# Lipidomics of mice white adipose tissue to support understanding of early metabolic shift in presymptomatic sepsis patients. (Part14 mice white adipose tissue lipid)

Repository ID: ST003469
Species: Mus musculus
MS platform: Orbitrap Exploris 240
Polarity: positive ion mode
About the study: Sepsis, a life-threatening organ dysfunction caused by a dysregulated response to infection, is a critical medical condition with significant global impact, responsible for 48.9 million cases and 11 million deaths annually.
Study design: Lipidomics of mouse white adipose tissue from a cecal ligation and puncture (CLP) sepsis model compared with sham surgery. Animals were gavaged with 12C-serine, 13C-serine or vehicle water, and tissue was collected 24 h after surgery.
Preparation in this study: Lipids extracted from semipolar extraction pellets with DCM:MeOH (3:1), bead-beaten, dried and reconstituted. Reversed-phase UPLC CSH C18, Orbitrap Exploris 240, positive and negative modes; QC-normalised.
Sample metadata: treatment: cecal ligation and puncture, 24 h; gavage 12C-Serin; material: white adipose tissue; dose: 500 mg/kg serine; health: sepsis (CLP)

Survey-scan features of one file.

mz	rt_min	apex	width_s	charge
674.572	9.75	4.4e5	14	1
538.519	9.78	2.1e6	9	1
660.555	9.78	1.2e6	11	-
311.258	9.78	1.1e6	9	1
547.472	9.78	7.7e5	10	-
565.483	9.78	7.4e5	9	1
605.441	9.78	5.4e5	9	1
726.543	9.78	1.9e5	16	-
520.509	9.79	1.4e6	9	1
1151.940	9.79	1.4e6	7	1
624.557	9.79	1.3e6	9	1
611.609	9.79	8.5e5	9	1
560.501	9.79	6.2e5	9	1
638.572	9.79	4.7e5	9	1
649.435	9.79	3.9e5	9	-
717.421	9.79	2.1e5	7	1
1105.171	9.80	5.2e5	9	1
1104.170	9.80	4.5e5	10	-
1161.233	9.81	3.0e5	8	1
1160.232	9.82	2.2e5	11	-
926.269	9.83	5.1e5	15	1
789.611	9.84	1.8e5	14	-
832.582	9.86	3.8e5	11	1
599.464	9.87	2.9e5	8	-
808.584	9.87	2.2e5	15	1
594.509	9.88	3.8e5	10	1
814.536	9.88	1.7e5	10	-
915.117	9.90	4.6e5	8	1
899.138	9.91	2.2e5	8	-
635.544	9.91	2.2e5	10	1
877.159	9.91	2.1e5	12	1
922.218	9.92	1.8e6	10	1
950.249	9.92	9.9e5	10	1
936.233	9.92	9.1e5	9	1
890.283	9.92	6.5e5	10	1
901.136	9.92	2.5e5	7	1
639.496	9.92	2.4e5	10	-
900.136	9.92	2.3e5	8	-
900.191	9.94	2.6e5	8	1
634.540	9.95	5.0e5	10	-
679.471	9.97	4.4e5	10	-
658.541	9.98	1.8e6	9	1
850.251	9.98	2.7e5	73	-
700.589	9.98	2.3e5	8	1
1044.203	9.99	5.4e5	10	1
1100.266	9.99	2.9e5	9	1
815.214	9.99	2.1e5	8	1
663.496	10.00	8.4e5	10	1
686.572	10.00	3.7e5	10	1
263.237	10.00	1.7e5	9	-
337.274	10.02	1.2e6	9	1
649.435	10.02	6.5e5	9	1
836.617	10.02	5.8e5	12	1
596.526	10.02	2.0e5	8	1
547.472	10.03	1.7e6	9	1
285.242	10.03	1.3e6	9	1
638.572	10.03	9.9e5	9	1
565.483	10.03	8.8e5	8	1
717.421	10.03	2.6e5	9	1
608.525	10.03	2.0e5	9	1
606.442	10.04	3.3e5	11	1
1002.245	10.10	2.0e5	14	1
1058.311	10.10	1.9e5	12	1
760.237	10.13	1.7e5	14	1
1012.267	10.21	1.1e6	9	1
685.435	10.22	2.3e5	10	-
701.408	10.22	1.9e5	8	1
870.553	10.24	3.8e5	8	-
1005.167	10.24	2.8e5	7	1
1026.282	10.25	5.4e5	9	1
685.553	10.25	1.8e5	3	-
1040.300	10.26	6.9e5	10	1
989.239	10.26	4.1e5	8	-
412.778	10.26	2.2e5	7	-
528.411	10.26	2.0e5	10	-
824.556	10.27	5.5e5	7	1
648.521	10.27	2.6e5	7	-
258.098	10.27	1.9e5	33	-
714.603	10.29	6.4e5	10	1
945.576	10.29	3.6e5	5	-
787.529	10.29	3.1e5	4	-
283.175	10.29	2.8e5	33	-
700.588	10.30	2.0e6	10	1
360.362	10.30	6.2e5	116	-
628.195	10.30	4.8e5	258	-
556.442	10.30	2.8e5	5	-
242.121	10.30	2.8e5	4	-
350.254	10.30	2.3e5	5	-
476.307	10.30	2.2e5	4	-
708.555	10.31	5.2e5	5	-
764.575	10.31	3.4e5	10	-
636.591	10.31	2.8e5	4	-
938.539	10.31	2.6e5	9	-
1253.987	10.32	1.8e6	9	1
703.215	10.32	4.1e5	5	-
311.268	10.32	3.1e5	4	-
719.542	10.33	1.4e6	9	1
653.535	10.33	7.5e5	9	-
702.214	10.33	4.6e5	40	-
236.168	10.33	4.5e5	12	-
641.514	10.34	1.6e6	8	1
1100.266	10.34	7.8e5	12	1
274.274	10.34	4.1e5	9	-
632.524	10.36	1.6e6	10	1
312.261	10.36	1.5e6	9	-
666.594	10.36	5.2e5	9	-
339.290	10.36	4.9e5	11	-
652.532	10.37	1.4e6	10	-
1199.015	10.37	5.6e5	9	-
309.242	10.37	3.1e5	5	-
583.512	10.38	7.1e5	7	-
1219.946	10.38	5.7e5	10	-
263.237	10.38	5.6e5	7	-
1265.944	10.38	5.4e5	7	1
637.480	10.38	4.3e5	5	-
675.451	10.39	2.3e6	11	1
743.438	10.39	9.4e5	10	1
227.450	10.39	5.0e5	9	-
331.248	10.39	3.8e5	5	-
203.086	10.40	1.7e6	9	-
649.552	10.40	5.0e5	10	-
651.540	10.40	4.6e5	9	-
576.498	10.40	3.6e5	5	-
622.540	10.41	1.4e6	7	1
300.144	10.41	6.0e5	7	-
704.468	10.41	5.9e5	10	-
690.416	10.41	4.9e5	10	-
1200.016	10.41	3.8e5	6	-
258.098	10.41	3.3e5	5	-
283.175	10.41	2.7e5	31	-
659.472	10.42	2.8e5	3	-
657.489	10.43	3.6e5	4	-
570.457	10.43	2.3e5	8	-
1105.172	10.45	4.4e5	7	1
927.253	10.45	2.7e5	6	-
629.195	10.46	2.4e5	5	-
1160.232	10.48	3.5e5	5	1
982.312	10.48	3.5e5	7	1
926.255	10.49	3.6e5	10	-
1104.172	10.49	2.9e5	8	-
925.272	10.49	2.7e5	8	-
804.284	10.49	2.5e5	4	-
528.410	10.49	2.4e5	15	-
572.437	10.49	1.7e5	5	-
802.284	10.50	5.6e5	3	-
476.307	10.50	1.8e5	6	-
817.193	10.51	1.6e6	9	-
860.236	10.51	4.9e5	3	-
432.280	10.51	2.6e5	9	-
936.567	10.51	2.0e5	5	-
760.464	10.51	2.0e5	4	-
564.359	10.51	1.7e5	5	-
878.266	10.52	6.9e5	10	1
389.397	10.52	3.7e5	29	-
890.282	10.53	5.3e5	8	1
438.379	10.53	2.6e5	28	-
520.333	10.53	1.7e5	7	-
855.149	10.54	6.1e5	9	1
1099.360	10.54	3.2e5	5	-
746.258	10.54	2.3e5	6	-
818.194	10.55	1.2e6	9	1
876.267	10.55	9.0e5	9	1
356.070	10.55	3.5e5	9	-
304.300	10.55	3.3e5	28	-
1054.424	10.55	3.0e5	9	-
288.922	10.55	2.9e5	24	-
718.575	10.55	2.6e5	8	-
373.098	10.55	2.0e5	8	-
1059.349	10.56	1.6e6	9	1
998.425	10.56	1.1e6	10	-
745.622	10.56	4.4e5	10	-
1023.215	10.56	4.3e5	10	-
744.260	10.56	3.4e5	14	-
372.101	10.56	3.2e5	10	-
540.447	10.56	2.6e5	14	-
670.241	10.56	2.0e5	10	-
1025.299	10.57	7.4e5	12	-
630.194	10.57	2.1e5	8	-
705.486	10.58	1.8e6	9	-
712.587	10.58	1.4e6	10	1
1019.217	10.58	1.3e6	10	1
1039.315	10.58	1.1e6	13	-
299.062	10.58	8.8e5	12	-
963.251	10.58	8.7e5	10	1
355.070	10.58	8.1e5	9	-
999.399	10.58	6.4e5	10	1
268.978	10.58	5.9e5	8	-
508.582	10.58	4.8e5	9	-
1013.306	10.58	3.8e5	10	-
368.425	10.58	2.5e5	23	-
999.426	10.59	1.1e6	9	1
999.180	10.59	9.1e5	9	1
726.603	10.59	5.4e5	9	1
999.115	10.59	4.4e5	5	-
614.452	10.59	3.9e5	10	-
285.010	10.59	3.7e5	9	-
249.576	10.59	3.3e5	10	-
1281.006	10.59	3.0e5	5	-
463.131	10.59	3.0e5	29	-
308.026	10.59	2.9e5	12	-
